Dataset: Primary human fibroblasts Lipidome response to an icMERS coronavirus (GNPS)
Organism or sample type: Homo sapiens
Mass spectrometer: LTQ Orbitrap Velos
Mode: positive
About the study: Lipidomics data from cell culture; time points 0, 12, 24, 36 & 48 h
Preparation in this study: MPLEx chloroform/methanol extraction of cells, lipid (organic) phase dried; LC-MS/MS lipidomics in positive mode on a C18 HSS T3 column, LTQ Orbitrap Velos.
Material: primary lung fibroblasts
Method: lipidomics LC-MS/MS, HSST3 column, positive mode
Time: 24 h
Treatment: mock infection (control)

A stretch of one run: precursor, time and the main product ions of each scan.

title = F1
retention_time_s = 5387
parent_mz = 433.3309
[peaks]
(98.9844; 100)
(149.0233; 2)
(208.9531; 19)
(210.9501; 26)
(212.9472; 4)
(320.9197; 4)
(322.9160; 3)
$$$$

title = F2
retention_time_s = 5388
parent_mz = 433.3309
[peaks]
(99.0969; 4)
(127.0763; 15)
(141.1177; 18)
(149.0647; 5)
(208.9782; 10)
(210.9933; 12)
(275.0895; 29)
(288.1448; 3)
(289.1851; 26)
(293.1729; 9)
(307.2432; 8)
(318.9954; 11)
(319.8990; 3)
(320.9216; 100)
(322.0683; 8)
(322.9933; 86)
(324.0521; 7)
(348.1668; 3)
(387.4398; 3)
(389.3676; 3)
(415.3434; 21)
(416.3814; 19)
$$$$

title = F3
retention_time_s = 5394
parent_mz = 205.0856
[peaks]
(52.9399; 4)
(99.9503; 3)
(107.0773; 14)
(123.0312; 18)
(132.9659; 6)
(141.1616; 12)
(144.9996; 12)
(147.0440; 25)
(149.0983; 100)
(162.1251; 8)
(163.0896; 55)
(164.0452; 35)
(187.1969; 74)
(188.0071; 53)
(198.1534; 2)
$$$$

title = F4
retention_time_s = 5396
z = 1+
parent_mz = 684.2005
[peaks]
(132.1385; 11)
(149.0450; 48)
(167.0554; 14)
(221.0844; 35)
(223.0637; 5)
(225.0430; 40)
(239.0950; 22)
(266.9998; 4)
(281.0515; 11)
(285.0098; 36)
(296.3315; 8)
(299.0618; 20)
(324.9868; 8)
(341.0182; 46)
(342.9960; 4)
(344.9804; 3)
(355.0702; 27)
(359.0289; 100)
(400.9859; 12)
(418.9942; 8)
(429.0904; 4)
(552.6078; 61)
$$$$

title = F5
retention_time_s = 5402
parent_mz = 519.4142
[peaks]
(223.1077; 4)
(255.1732; 5)
(281.1978; 12)
(297.1870; 5)
(325.3015; 6)
(369.2648; 6)
(385.4180; 5)
(391.3576; 7)
(403.3431; 4)
(431.3853; 14)
(434.1137; 5)
(443.4716; 7)
(445.4111; 7)
(459.4019; 23)
(461.5613; 19)
(463.4835; 4)
(475.2363; 10)
(477.2859; 5)
(483.5321; 5)
(501.5349; 100)
(502.4041; 18)
(503.1868; 25)
$$$$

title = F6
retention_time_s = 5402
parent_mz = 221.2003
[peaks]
(160.9268; 1)
(165.0549; 1)
(221.2011; 100)
$$$$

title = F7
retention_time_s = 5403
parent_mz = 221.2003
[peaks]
(53.9511; 2)
(91.0074; 3)
(109.1318; 3)
(121.1056; 8)
(123.1587; 5)
(137.1589; 5)
(139.1539; 2)
(145.0421; 2)
(146.0812; 5)
(157.1158; 7)
(161.1852; 30)
(162.0317; 6)
(163.1805; 23)
(165.0759; 31)
(179.1115; 27)
(185.2094; 4)
(193.1429; 14)
(203.2262; 100)
(221.1994; 10)
$$$$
